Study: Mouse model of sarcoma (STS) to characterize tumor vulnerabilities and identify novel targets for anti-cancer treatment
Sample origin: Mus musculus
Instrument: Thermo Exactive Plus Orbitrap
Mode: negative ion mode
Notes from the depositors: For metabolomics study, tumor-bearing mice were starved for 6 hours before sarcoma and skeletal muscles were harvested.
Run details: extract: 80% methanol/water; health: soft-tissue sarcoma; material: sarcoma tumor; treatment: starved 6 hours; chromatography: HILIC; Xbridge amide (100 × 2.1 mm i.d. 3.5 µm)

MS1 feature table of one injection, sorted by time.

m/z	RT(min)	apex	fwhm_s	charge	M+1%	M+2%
265.057	10.59	4.8e4	12	-	-	-
181.059	10.59	3.8e4	13	-	-	-
219.066	10.59	3.7e4	16	-	-	-
114.936	10.59	3.5e4	23	-	-	-
213.086	10.59	3.1e4	25	-	-	-
245.099	10.59	3.0e4	13	-	-	-
201.065	10.59	2.2e4	11	-	-	-
203.089	10.59	1.9e4	13	-	-	-
244.142	10.59	1.9e4	9	-	-	-
291.055	10.59	1.9e4	13	-	-	-
263.068	10.59	1.7e4	12	-	-	-
251.063	10.59	1.7e4	12	-	-	-
141.067	10.59	1.5e4	18	-	-	-
299.170	10.59	1.5e4	19	-	-	-
267.037	10.59	1.4e4	11	-	-	-
258.157	10.59	1.3e4	12	-	-	-
165.065	10.59	1.2e4	12	-	-	-
287.039	10.59	9.3e3	11	-	-	-
155.046	10.59	9.0e3	25	-	-	-
333.066	10.59	8.9e3	12	-	-	-
112.040	10.59	8.2e3	22	-	-	-
347.162	10.59	8.1e3	7	-	-	-
322.150	10.59	8.0e3	19	-	-	-
133.014	10.61	3.4e5	27	-	-	-
313.186	10.61	3.0e5	13	1	13	-
185.091	10.61	1.7e5	15	1	7	-
247.166	10.61	1.1e5	13	1	12	-
287.110	10.61	6.2e4	16	1	18	17
243.075	10.61	5.7e4	13	1	10	-
303.088	10.61	4.8e4	16	1	13	-
199.070	10.61	4.2e4	15	-	-	-
261.077	10.61	4.0e4	16	-	-	-
267.094	10.61	3.0e4	15	-	-	-
203.057	10.61	2.9e4	29	-	-	-
329.160	10.61	2.7e4	11	-	-	-
129.019	10.61	2.7e4	41	-	-	-
128.072	10.61	2.7e4	15	-	-	-
293.176	10.61	2.1e4	51	-	-	-
307.029	10.61	1.6e4	11	-	-	-
147.066	10.61	1.6e4	41	-	-	-
187.145	10.61	1.5e4	11	-	-	-
187.061	10.61	1.5e4	36	-	-	-
135.030	10.61	1.4e4	26	-	-	-
373.001	10.61	1.3e4	12	-	-	-
333.251	10.61	1.1e4	8	-	-	-
353.179	10.61	1.1e4	11	-	-	-
285.039	10.61	1.0e4	18	-	-	-
331.100	10.61	9.0e3	8	-	-	-
281.031	10.61	8.6e3	16	-	-	-
241.086	10.61	8.5e3	9	-	-	-
146.095	10.64	1.3e5	15	1	7	-
230.076	10.64	1.2e5	20	1	8	-
111.020	10.64	8.9e4	55	-	-	-
155.010	10.64	7.5e4	50	-	-	-
319.064	10.64	6.4e4	16	1	12	10
161.093	10.64	5.4e4	17	1	11	-
115.004	10.64	4.3e4	26	-	-	-
168.981	10.64	2.2e4	41	-	-	-
117.019	10.64	1.6e4	56	-	-	-
325.162	10.64	1.2e4	15	-	-	-
178.945	10.64	1.0e4	50	-	-	-
205.054	10.64	8.9e3	22	-	-	-
118.051	10.64	8.0e3	14	-	-	-
258.171	10.66	4.8e4	33	1	17	-
327.182	10.66	2.2e4	32	-	-	-
126.056	10.66	2.2e4	98	-	-	-
175.061	10.66	1.0e4	29	-	-	-
161.046	10.66	9.1e3	53	-	-	-
232.925	10.66	9.0e3	34	-	-	-
292.095	10.66	8.0e3	11	-	-	-
173.129	10.68	8.6e4	15	1	9	-
191.020	10.68	4.3e4	98	-	-	-
195.051	10.68	3.1e4	27	-	-	-
167.983	10.68	3.0e4	36	-	-	-
313.090	10.68	2.8e4	13	-	-	-
184.995	10.68	1.4e4	41	-	-	-
173.094	10.68	1.3e4	9	-	-	-
201.016	10.68	1.1e4	33	-	-	-
166.984	10.70	3.1e5	81	1	2	-
323.146	10.70	1.8e5	14	1	12	3
156.078	10.70	1.6e5	16	-	-	-
341.192	10.70	1.4e5	12	1	13	-
255.108	10.70	1.3e5	19	1	10	-
345.215	10.70	8.6e4	19	1	16	17
178.060	10.70	7.7e4	18	1	8	-
174.102	10.70	6.7e4	18	-	-	-
187.120	10.70	3.9e4	19	-	-	-
211.060	10.70	2.9e4	16	-	-	-
293.064	10.70	2.9e4	21	-	-	-
145.087	10.70	2.0e4	12	-	-	-
134.018	10.70	1.8e4	25	-	-	-
145.118	10.70	1.8e4	17	-	-	-
309.171	10.70	1.7e4	40	-	-	-
271.073	10.70	1.6e4	17	-	-	-
485.199	10.70	1.5e4	12	-	-	-
132.080	10.70	1.3e4	16	-	-	-
194.034	10.70	1.3e4	15	-	-	-
307.151	10.70	1.2e4	13	-	-	-
119.035	10.70	1.2e4	27	-	-	-
241.092	10.70	1.2e4	18	-	-	-
165.041	10.70	1.1e4	30	-	-	-
363.174	10.70	1.1e4	14	-	-	-
357.166	10.70	1.1e4	12	-	-	-
150.042	10.70	1.0e4	28	-	-	-
251.053	10.70	8.3e3	12	-	-	-
367.197	10.70	7.9e3	21	-	-	-
195.086	10.72	1.5e5	19	1	8	3
196.994	10.72	3.8e4	32	-	-	-
271.081	10.72	2.3e4	18	-	-	-
315.116	10.72	2.1e4	19	-	-	-
165.019	10.72	1.3e4	75	-	-	-
239.040	10.72	1.1e4	26	-	-	-
240.000	10.72	1.1e4	172	-	-	-
369.198	10.75	5.0e4	14	1	15	-
258.082	10.75	5.0e4	15	-	-	-
331.093	10.75	1.9e4	18	-	-	-
147.030	10.75	1.5e4	28	-	-	-
255.095	10.75	1.2e4	19	-	-	-
131.087	10.75	1.0e4	14	-	-	-
173.097	10.77	2.8e4	18	-	-	-
148.973	10.77	1.5e4	39	-	-	-
277.090	10.77	1.3e4	22	-	-	-
231.063	10.77	1.1e4	19	-	-	-
125.036	10.77	1.0e4	32	-	-	-
157.082	10.77	9.4e3	21	-	-	-
145.051	10.77	9.3e3	72	-	-	-
145.157	10.77	8.4e3	13	-	-	-
145.105	10.79	6.4e4	22	-	-	-
173.098	10.79	2.6e4	7	-	-	-
355.210	10.79	8.5e3	21	-	-	-
301.051	10.81	1.6e4	28	-	-	-
229.062	10.81	1.4e4	19	-	-	-
235.079	10.86	2.2e4	22	-	-	-
114.936	10.89	3.8e4	9	-	-	-
174.954	10.89	1.5e4	58	-	-	-
317.025	10.89	7.9e3	21	-	-	-
201.016	11.23	1.3e4	40	-	-	-
141.023	11.29	1.0e4	44	-	-	-
201.016	11.42	1.5e4	23	-	-	-
141.012	11.84	9.4e3	38	-	-	-
311.169	12.13	9.8e3	89	-	-	-
141.012	12.16	1.0e4	13	-	-	-
325.185	12.21	1.1e4	63	-	-	-
